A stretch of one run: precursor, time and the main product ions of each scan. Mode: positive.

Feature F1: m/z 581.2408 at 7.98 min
<mz>525.3148 526.1251</mz>
<rel_int>100 43</rel_int>

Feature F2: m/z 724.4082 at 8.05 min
<mz>707.5806 706.5645 594.3755 689.5643 716.0767 663.5444 665.4660 444.6918 666.5552 705.6861</mz>
<rel_int>100 88 51 44 38 23 21 20 18 17</rel_int>

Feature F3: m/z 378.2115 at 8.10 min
<mz>360.2977 361.1951 99.0632 115.0223 248.2074 157.0699 97.0310 113.0791 111.1513 195.0817</mz>
<rel_int>100 83 54 49 42 42 37 33 30 25</rel_int>

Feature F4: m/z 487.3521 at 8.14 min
<mz>469.3643 346.3643 431.2373 470.2743 426.3653</mz>
<rel_int>100 22 4 3 2</rel_int>

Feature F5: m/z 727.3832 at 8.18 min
<mz>669.3304 727.3835 613.2686 670.3352 369.1826 557.2088 614.2751 123.0420</mz>
<rel_int>100 39 30 18 9 4 4 2</rel_int>

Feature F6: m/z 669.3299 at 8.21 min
<mz>369.1826 613.2699 557.2072 669.3322 313.1203 614.2732 181.0263 370.1862 283.1098 558.2095</mz>
<rel_int>100 89 52 41 31 20 19 13 13 9</rel_int>

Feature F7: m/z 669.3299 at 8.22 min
<mz>613.3748 369.3015 557.3113 612.7394 614.1863</mz>
<rel_int>100 11 11 4 3</rel_int>

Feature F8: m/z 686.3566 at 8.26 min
<mz>669.3813 627.6021 386.3047 651.4493 401.3589 468.2082 626.4151 628.4910</mz>
<rel_int>100 5 5 4 4 3 3 2</rel_int>

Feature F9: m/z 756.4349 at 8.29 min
<mz>669.4446 747.7493 747.0328 738.6078 721.5673 668.5980 737.7793 626.4260 739.6107 697.5754</mz>
<rel_int>100 10 8 6 3 3 3 2 2 2</rel_int>

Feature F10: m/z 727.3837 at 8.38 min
<mz>669.3517 597.3412 709.5206 667.4273 639.5488 539.3109</mz>
<rel_int>100 7 5 3 2 2</rel_int>

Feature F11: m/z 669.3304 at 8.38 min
<mz>369.1817 613.2679 557.2056 669.3294 313.1193 181.0257 283.1090 245.0932 501.1434 189.0307</mz>
<rel_int>100 81 53 33 32 21 13 8 4 4</rel_int>

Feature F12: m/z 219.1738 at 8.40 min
<mz>201.1153 159.0651 177.1352 191.2114 121.1513 173.2139 203.1418 178.0623 163.1847 135.1808</mz>
<rel_int>100 56 51 30 20 20 19 19 15 12</rel_int>

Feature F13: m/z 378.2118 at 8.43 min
<mz>319.1937 318.2096 337.2044 99.0436 97.0645 320.1978 336.2191 115.0756 142.0987 113.0594</mz>
<rel_int>100 13 4 4 4 3 3 2 2 2</rel_int>

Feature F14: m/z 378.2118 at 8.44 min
<mz>319.2269 360.4422 361.3057 99.1293 318.2719 320.2802 97.0811 157.1761 115.0564 112.9882</mz>
<rel_int>100 15 10 8 7 7 6 5 5 4</rel_int>

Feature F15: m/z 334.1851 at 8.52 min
<mz>317.1747 316.2475 157.1554 101.0737 115.0693 97.0858 171.1075 109.0621 169.1400 113.1404</mz>
<rel_int>100 63 26 26 24 24 24 22 21 21</rel_int>

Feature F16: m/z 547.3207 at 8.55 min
<mz>529.4133 433.3647 530.3180 487.2275 415.3047 528.4448 511.3875 417.2360 489.3091 488.4066</mz>
<rel_int>100 32 16 16 12 11 10 8 5 5</rel_int>

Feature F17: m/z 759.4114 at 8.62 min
<mz>401.2081 283.2628 284.2663 701.3575 184.0732 133.0857 245.0940 241.0616 123.0415 371.2003</mz>
<rel_int>100 68 51 45 31 11 9 7 6 5</rel_int>

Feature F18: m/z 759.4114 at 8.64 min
<mz>701.4285 741.5801 742.5966 283.2580 284.2825 629.5002 699.3421 183.9829</mz>
<rel_int>100 27 15 11 3 3 2 2</rel_int>

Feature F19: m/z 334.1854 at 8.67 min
<mz>317.1637 316.2811 299.1827 115.1046 171.1185 97.0698 157.1591 113.0693 99.1270 149.0449</mz>
<rel_int>100 76 29 29 25 23 22 20 19 17</rel_int>

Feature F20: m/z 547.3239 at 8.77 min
<mz>146.9818 487.2788 488.2824 341.3049 342.3082 147.9851 104.1066</mz>
<rel_int>100 88 84 32 26 5 2</rel_int>

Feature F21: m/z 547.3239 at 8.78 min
<mz>487.3486 488.2723 529.5028</mz>
<rel_int>100 51 4</rel_int>

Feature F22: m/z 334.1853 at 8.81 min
<mz>317.2617 316.1887 115.0762 299.2749 97.0900 171.1643 113.0760 101.0500 215.2220 109.1075</mz>
<rel_int>100 68 36 36 33 33 29 28 25 23</rel_int>

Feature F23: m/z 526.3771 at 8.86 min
<mz>508.4687 184.0558 185.0700 509.4483 186.0939 506.4403 491.2833</mz>
<rel_int>100 62 28 27 19 3 2</rel_int>

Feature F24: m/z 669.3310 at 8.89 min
<mz>369.1822 613.2690 557.2064 669.3309 313.1198 181.0259 283.1094 245.0935 501.1437 383.1983</mz>
<rel_int>100 92 55 41 30 17 12 7 4 4</rel_int>

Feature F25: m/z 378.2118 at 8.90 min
<mz>360.2327 361.1694 99.0455 97.0597 115.1233 157.0224 141.1061 248.2389 111.1143 113.1273</mz>
<rel_int>100 78 53 41 37 31 29 27 26 25</rel_int>

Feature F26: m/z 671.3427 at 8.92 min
<mz>614.3504 615.2911 593.3603 653.4525 639.3309 575.3646 654.5236 621.3406 613.3216 283.2795</mz>
<rel_int>100 88 76 56 42 37 32 19 15 14</rel_int>

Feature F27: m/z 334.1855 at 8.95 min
<mz>317.1847 316.2260 171.2144 97.1252 115.1366 169.1248 113.0654 101.1358 299.2403 274.1553</mz>
<rel_int>100 57 32 30 26 26 21 21 16 14</rel_int>

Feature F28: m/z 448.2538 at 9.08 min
<mz>431.2274 430.4054 318.1771 169.0778 290.1585 429.4120 99.0273 413.3712 97.0489 115.0400</mz>
<rel_int>100 68 35 26 24 23 23 21 19 19</rel_int>

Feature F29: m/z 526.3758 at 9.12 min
<mz>507.4142 508.3107 184.1065 185.0872</mz>
<rel_int>100 31 22 7</rel_int>

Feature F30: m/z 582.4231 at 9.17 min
<mz>565.4459 524.3566 283.2562 564.4863 526.2255 525.2495</mz>
<rel_int>100 81 20 11 4 2</rel_int>

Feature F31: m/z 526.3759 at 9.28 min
<mz>508.3948 507.4232 184.0443 185.0977 186.0816 506.4211 509.4612</mz>
<rel_int>100 28 18 8 5 4 3</rel_int>

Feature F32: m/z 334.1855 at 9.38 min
<mz>317.1723 316.2239 171.1035 169.0634 101.1270 215.1158 157.1403 149.1691 99.1230 115.1208</mz>
<rel_int>100 72 26 22 21 19 19 16 16 15</rel_int>

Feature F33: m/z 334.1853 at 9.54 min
<mz>317.2267 316.2849 171.1581 169.0555 215.2333 167.1183 115.0721 149.0585 97.1156 113.0784</mz>
<rel_int>100 61 33 24 23 18 18 18 18 18</rel_int>

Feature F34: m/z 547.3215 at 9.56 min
<mz>529.4326 487.2950 530.3417 528.5458 417.2899 459.3101 489.2512 488.3231 511.5082 512.3489</mz>
<rel_int>100 43 41 26 18 17 15 13 11 10</rel_int>

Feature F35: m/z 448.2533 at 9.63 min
<mz>431.2029 430.3183 318.2034 413.2044 169.0758 141.1071 429.3251 290.2006 289.2212 113.0950</mz>
<rel_int>100 62 31 30 29 28 21 17 16 15</rel_int>

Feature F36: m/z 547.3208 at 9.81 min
<mz>529.4027 530.2734 487.3427 528.4548 417.2392 489.3412 459.2164 503.3237 511.3266 501.3282</mz>
<rel_int>100 36 27 21 17 14 12 12 11 8</rel_int>

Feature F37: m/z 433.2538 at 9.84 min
<mz>415.3549 283.3506 416.2539 397.3282 373.1657 414.4769 321.0734 375.2148 165.0740 387.4215</mz>
<rel_int>100 71 41 13 13 11 9 8 8 7</rel_int>

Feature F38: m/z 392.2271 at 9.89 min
<mz>375.1938 374.3398 357.2779 99.1305 113.1313 332.2898 157.1053 149.0660 123.1652 280.2679</mz>
<rel_int>100 89 38 28 28 22 22 20 19 18</rel_int>

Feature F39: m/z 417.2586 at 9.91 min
<mz>399.3017 400.2531 297.2509 298.2861 357.2259 361.1710 329.1306 381.2730 371.2642 359.1397</mz>
<rel_int>100 38 28 19 15 14 14 12 9 8</rel_int>

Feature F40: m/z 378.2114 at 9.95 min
<mz>361.1688 360.3077 99.0735 115.1258 97.0615 157.0459 248.1016 113.1410 141.1043 343.2903</mz>
<rel_int>100 95 77 47 46 42 35 28 28 23</rel_int>

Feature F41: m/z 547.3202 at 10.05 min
<mz>529.4973 530.3528 528.6962 487.4906 417.3385 489.2767 511.4330 512.4101 459.3994 503.3351</mz>
<rel_int>100 39 35 24 20 13 11 11 10 9</rel_int>

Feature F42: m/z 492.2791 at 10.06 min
<mz>474.4737 475.3287 362.2534 432.3559 457.3701 113.0312 123.1061 456.5332 111.1400 157.0209</mz>
<rel_int>100 53 27 16 15 11 11 11 9 8</rel_int>

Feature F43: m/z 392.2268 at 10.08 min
<mz>375.2032 374.3250 357.2563 99.0455 280.2414 113.0664 373.4045 149.0616 157.1192 262.2002</mz>
<rel_int>100 94 32 25 23 23 20 17 16 16</rel_int>

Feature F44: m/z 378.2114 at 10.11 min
<mz>360.3255 361.2990 157.1560 97.1062 115.0286 113.0691 111.0369 141.1184 248.1535 101.1031</mz>
<rel_int>100 86 59 50 43 34 33 32 30 27</rel_int>

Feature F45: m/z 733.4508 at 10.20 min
<mz>716.6151 715.5392 673.4838 635.5911 603.4048 659.5771 674.7177 698.5681 675.6733 697.4624</mz>
<rel_int>100 71 68 58 52 27 23 23 22 19</rel_int>

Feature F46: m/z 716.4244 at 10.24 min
<mz>699.5396 410.1174 698.6941 657.4221 681.5224 548.2950 660.3456 207.1793 184.1163 658.4872</mz>
<rel_int>100 38 35 28 28 25 22 21 17 12</rel_int>

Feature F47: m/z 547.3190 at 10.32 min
<mz>529.4919 530.3550 528.5192 487.3284 417.2839 511.3102 459.3520 489.2914 512.3823 503.5713</mz>
<rel_int>100 41 26 26 23 16 15 14 13 8</rel_int>

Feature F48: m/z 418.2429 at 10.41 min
<mz>401.2829 402.1928 359.0735 363.2834 383.2510 361.2225 275.2194 331.2732 373.3353 307.2947</mz>
<rel_int>100 21 14 13 11 11 9 9 7 6</rel_int>

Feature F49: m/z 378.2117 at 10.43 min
<mz>360.1582 361.1622 115.0250 99.0517 157.0248 97.1273 248.1882 113.0441 123.0473 111.1197</mz>
<rel_int>100 93 51 48 46 40 36 34 33 30</rel_int>

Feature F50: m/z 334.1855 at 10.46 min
<mz>317.1301 316.2065 115.0767 97.1073 169.0783 109.0416 101.1224 171.0858 157.1148 123.1672</mz>
<rel_int>100 45 23 20 19 19 19 18 17 16</rel_int>

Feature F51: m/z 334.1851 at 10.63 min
<mz>317.2993 316.2596 97.0557 299.1963 101.0375 115.1564 113.1149 171.1465 149.0664 169.1592</mz>
<rel_int>100 51 17 17 16 16 14 13 11 10</rel_int>

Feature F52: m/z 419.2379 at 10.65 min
<mz>401.3123 363.1458 402.1982 359.2649 383.3428 361.1956 331.2542 275.1609 373.2108 321.1608</mz>
<rel_int>100 25 24 16 16 14 9 9 9 7</rel_int>

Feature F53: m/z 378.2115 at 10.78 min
<mz>360.2732 361.2266 97.1063 157.1576 99.0244 318.1162 115.1383 248.2288 113.0015 123.0773</mz>
<rel_int>100 93 49 47 46 36 35 35 34 31</rel_int>

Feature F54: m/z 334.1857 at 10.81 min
<mz>317.2461 316.2307 299.2147 97.1207 171.1544 113.1332 101.1091 169.1802 99.0938 109.0979</mz>
<rel_int>100 70 24 24 23 21 20 18 17 15</rel_int>

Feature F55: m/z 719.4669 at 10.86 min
<mz>184.0732 191.1429 192.1463 193.1490 135.0802 185.0769 149.0961 136.0828 163.1483 150.0995</mz>
<rel_int>100 75 59 12 11 7 4 4 4 3</rel_int>

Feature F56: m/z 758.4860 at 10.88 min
<mz>184.0731 299.0615 281.0510 341.0178 415.0365 355.0710 221.0836 149.0446 133.0859 429.0862</mz>
<rel_int>100 14 14 9 8 7 7 6 6 6</rel_int>

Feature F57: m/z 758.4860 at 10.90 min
<mz>741.6074 281.0084 503.1699 184.0180 723.3959 740.5340 429.0743 698.5730 628.3868 700.5399</mz>
<rel_int>100 100 99 88 67 62 51 47 44 41</rel_int>

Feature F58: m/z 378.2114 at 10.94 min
<mz>361.2108 360.2322 99.0151 113.0673 115.0629 141.0190 123.0568 157.1119 111.0831 248.2354</mz>
<rel_int>100 100 67 60 59 44 42 42 41 40</rel_int>

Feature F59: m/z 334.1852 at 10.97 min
<mz>317.2281 316.3228 171.2197 97.0627 299.3031 157.0205 169.1069 215.2115 99.1315 167.0327</mz>
<rel_int>100 46 23 23 16 16 15 14 13 13</rel_int>

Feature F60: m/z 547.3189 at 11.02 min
<mz>529.4722 530.3618 528.6339 417.2499 489.2415 487.2822 511.5788 459.2866 539.0610 431.4047</mz>
<rel_int>100 42 36 20 16 15 13 11 9 6</rel_int>

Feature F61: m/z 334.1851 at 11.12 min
<mz>317.1903 316.2089 171.1556 169.1749 115.0927 99.1358 101.0791 157.1191 167.0830 123.1191</mz>
<rel_int>100 63 25 23 23 20 17 15 15 15</rel_int>

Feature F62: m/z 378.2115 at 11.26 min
<mz>360.2657 361.2922 99.0511 115.0873 101.0681 113.1419 343.2955 97.1305 248.1779 123.0978</mz>
<rel_int>100 91 58 48 38 34 31 28 27 24</rel_int>

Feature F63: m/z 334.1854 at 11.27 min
<mz>317.1867 316.2198 101.1167 171.1629 115.1098 113.1537 99.0394 157.1612 215.1693 109.0789</mz>
<rel_int>100 71 38 29 28 26 26 26 24 22</rel_int>

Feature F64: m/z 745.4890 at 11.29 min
<mz>219.1741 184.0732 195.0994 123.0413 163.1118 181.0827 237.1098 253.1382 253.1090 499.3000</mz>
<rel_int>100 66 13 11 11 10 10 5 5 5</rel_int>

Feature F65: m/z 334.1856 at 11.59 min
<mz>317.2253 316.2180 97.1341 171.1276 157.1343 101.1263 113.0970 215.1201 115.0442 299.2642</mz>
<rel_int>100 85 35 35 32 32 29 29 27 26</rel_int>

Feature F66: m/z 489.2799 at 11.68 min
<mz>471.3986 377.1429 317.1079 472.2941 480.7927 429.2979 453.3229 431.3196 401.2515 457.3370</mz>
<rel_int>100 49 48 30 26 22 17 15 11 11</rel_int>

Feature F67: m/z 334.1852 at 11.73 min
<mz>317.2287 316.1933 97.0528 171.0482 169.2143 101.1006 115.1474 99.1244 113.0978 299.1309</mz>
<rel_int>100 62 29 24 21 20 19 17 17 16</rel_int>

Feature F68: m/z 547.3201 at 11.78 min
<mz>529.4675 530.3352 528.5053 487.3007 417.3398 489.4069 459.2494 511.3981 512.3942 485.5352</mz>
<rel_int>100 32 23 23 16 13 11 10 9 6</rel_int>

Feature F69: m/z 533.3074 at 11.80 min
<mz>515.4310 473.2640 516.3143 524.8769 497.3282 403.2402 475.3286 514.5672 445.2892 498.2718</mz>
<rel_int>100 26 23 23 19 16 15 13 11 11</rel_int>

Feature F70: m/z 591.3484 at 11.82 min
<mz>573.5563 574.4516 531.2846 461.3358 533.3586 572.7375 559.4572 541.6158 517.2630 555.6087</mz>
<rel_int>100 25 24 17 15 15 12 10 10 10</rel_int>

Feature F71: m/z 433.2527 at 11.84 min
<mz>415.3451 416.2424 397.2792 373.1611 320.9245 375.2141 313.2861 345.2503 387.3041 389.3011</mz>
<rel_int>100 86 27 21 18 15 11 10 10 10</rel_int>

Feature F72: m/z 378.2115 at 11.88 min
<mz>360.1962 361.2697 99.0703 123.0677 115.1219 97.1337 157.1176 248.2405 101.1161 111.0853</mz>
<rel_int>100 50 37 33 33 32 29 26 23 23</rel_int>

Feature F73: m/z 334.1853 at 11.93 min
<mz>317.2103 316.1840 109.0723 169.1674 299.2148 274.1495 99.0650 115.1441 215.1118 149.1640</mz>
<rel_int>100 56 22 21 20 19 18 17 17 16</rel_int>

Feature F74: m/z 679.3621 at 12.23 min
<mz>661.4062 662.4693 549.3658 619.4386 621.3932 603.4992 591.3522 493.1106 623.4711 435.2750</mz>
<rel_int>100 68 48 43 34 24 21 20 17 14</rel_int>

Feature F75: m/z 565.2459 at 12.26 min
<mz>509.2124 335.1881 271.2059 547.4100 453.1863 279.1230 241.1808 215.1382 509.9096</mz>
<rel_int>100 18 10 6 6 5 4 4 3</rel_int>

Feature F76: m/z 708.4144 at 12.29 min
<mz>691.5428 621.3967 690.6024 689.6353 578.4664 673.4634 650.5735 577.5334 476.3316 620.5335</mz>
<rel_int>100 57 53 47 44 35 31 21 18 17</rel_int>

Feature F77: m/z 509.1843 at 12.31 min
<mz>453.1284 223.0252 279.1093 397.1034 491.3452 460.1196</mz>
<rel_int>100 12 8 4 3 3</rel_int>

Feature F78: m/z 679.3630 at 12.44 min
<mz>661.4692 662.5309 549.3845 619.2744 621.4462 591.3559 565.1548 435.3123 635.5208 475.3393</mz>
<rel_int>100 59 37 28 23 18 17 16 12 11</rel_int>

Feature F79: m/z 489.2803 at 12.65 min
<mz>471.2739 480.8073 472.2509 377.1210 433.2120 429.2016 317.1304 453.2664 401.2948 431.0367</mz>
<rel_int>100 38 32 20 19 15 14 14 9 9</rel_int>

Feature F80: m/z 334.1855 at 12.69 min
<mz>317.2158 316.2011 169.2173 101.1157 171.1255 215.1713 166.9970 113.0770 99.1146 149.0679</mz>
<rel_int>100 85 41 34 29 28 22 21 18 18</rel_int>

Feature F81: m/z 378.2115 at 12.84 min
<mz>360.2507 361.2564 99.0846 248.1762 115.1249 101.0589 113.0419 318.2159 97.0401 157.1671</mz>
<rel_int>100 88 51 44 37 36 32 26 26 26</rel_int>

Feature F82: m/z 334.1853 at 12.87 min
<mz>317.2231 316.2422 101.0929 169.1272 215.1792 157.0982 171.1624 299.2484 113.1082 167.1349</mz>
<rel_int>100 97 32 32 22 22 21 19 16 16</rel_int>

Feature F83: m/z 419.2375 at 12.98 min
<mz>401.3135 275.1223 127.1287 293.1045 402.3276 363.2439 359.1286 85.0859 361.1927 383.3874</mz>
<rel_int>100 71 69 45 35 27 26 24 13 10</rel_int>

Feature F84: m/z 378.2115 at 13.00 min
<mz>361.2288 360.2668 99.1026 248.2288 157.0537 113.0642 123.0176 141.0898 343.3408 97.0768</mz>
<rel_int>100 97 55 35 34 32 29 26 25 23</rel_int>

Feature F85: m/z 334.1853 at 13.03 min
<mz>317.1202 316.1793 171.0877 101.0641 115.1349 169.1238 274.2601 299.2039 149.0837 215.1755</mz>
<rel_int>100 61 48 32 28 24 23 20 19 18</rel_int>

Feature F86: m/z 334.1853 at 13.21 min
<mz>317.2456 316.2741 169.1537 97.1056 171.1605 101.1369 149.1136 113.1085 115.0369 274.1812</mz>
<rel_int>100 85 35 33 28 24 20 19 19 18</rel_int>

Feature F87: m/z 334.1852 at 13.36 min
<mz>317.1400 316.2850 171.1873 101.1086 113.1383 157.1642 215.2047 115.1206 169.1804 99.0639</mz>
<rel_int>100 66 32 25 25 22 20 19 17 16</rel_int>

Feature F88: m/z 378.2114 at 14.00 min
<mz>360.3259 361.2446 99.0848 115.0904 97.0861 113.0187 157.1255 141.0609 248.2272 123.1520</mz>
<rel_int>100 61 53 50 35 35 32 29 26 24</rel_int>

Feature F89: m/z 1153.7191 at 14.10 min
<mz>1136.1552 1135.5118 1023.7758 1104.6240 622.3030 1093.8226 869.6601 1102.6129 824.4764 471.1910</mz>
<rel_int>100 49 44 38 38 37 34 34 32 32</rel_int>

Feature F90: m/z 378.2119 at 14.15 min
<mz>360.2859 361.2399 99.0090 115.0338 157.0696 97.0809 141.1832 123.0548 101.1229 248.1826</mz>
<rel_int>100 59 59 36 33 28 27 24 21 19</rel_int>

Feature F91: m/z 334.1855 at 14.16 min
<mz>317.2323 316.1645 113.0406 97.1085 169.1627 157.1509 167.1011 99.1262 109.1021 111.1181</mz>
<rel_int>100 62 26 25 21 20 18 17 16 16</rel_int>

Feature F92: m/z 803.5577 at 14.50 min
<mz>219.1607 220.1368 786.5497 785.7051 221.1501 730.4829 203.2277 729.6380 784.3554 204.1115</mz>
<rel_int>100 79 68 27 19 11 7 5 5 3</rel_int>

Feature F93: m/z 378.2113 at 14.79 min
<mz>360.1687 361.1382 99.0042 157.0181 113.0322 318.2665 97.0797 115.1076 123.1502 101.0691</mz>
<rel_int>100 86 55 41 38 36 35 31 28 28</rel_int>

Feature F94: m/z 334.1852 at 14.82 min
<mz>317.2130 316.3456 97.0754 171.1150 101.0885 274.2590 157.0416 169.0674 215.1888 148.9981</mz>
<rel_int>100 99 42 29 29 26 25 25 20 19</rel_int>

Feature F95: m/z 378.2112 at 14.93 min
<mz>360.2994 361.1827 99.0724 157.1285 115.0909 248.2099 113.1423 123.1095 141.1464 101.1032</mz>
<rel_int>100 68 60 34 33 30 30 30 21 18</rel_int>

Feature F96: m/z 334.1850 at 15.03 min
<mz>317.2196 316.2314 215.1693 157.1031 169.1523 115.0914 113.1207 274.2689 149.1375 299.1992</mz>
<rel_int>100 64 34 30 26 20 20 18 18 15</rel_int>

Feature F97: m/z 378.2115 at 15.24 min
<mz>361.2130 360.3747 157.0868 114.9773 99.0583 113.0615 248.2097 141.1197 97.0708 123.1031</mz>
<rel_int>100 80 56 55 54 48 46 45 35 35</rel_int>

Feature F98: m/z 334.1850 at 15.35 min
<mz>316.2686 317.2426 97.1084 171.1452 157.0987 215.1674 169.1204 114.9907 101.1289 113.1021</mz>
<rel_int>100 86 35 30 29 27 26 24 23 21</rel_int>

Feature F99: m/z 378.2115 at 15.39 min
<mz>378.2122 360.2242 361.1876 97.0771 115.0160 99.0989 157.1061 318.2459 123.1093 248.2282</mz>
<rel_int>100 56 34 22 22 21 16 15 13 13</rel_int>

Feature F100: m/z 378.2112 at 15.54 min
<mz>360.3077 361.2621 99.1256 97.1114 369.3890 113.1243 115.0690 123.1385 157.0781 101.0638</mz>
<rel_int>100 61 47 41 39 36 34 33 30 28</rel_int>

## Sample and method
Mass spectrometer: LTQ Velos ETD
Run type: pooled QC
Method: LC-MS/MS lipidomics positive mode
Dataset: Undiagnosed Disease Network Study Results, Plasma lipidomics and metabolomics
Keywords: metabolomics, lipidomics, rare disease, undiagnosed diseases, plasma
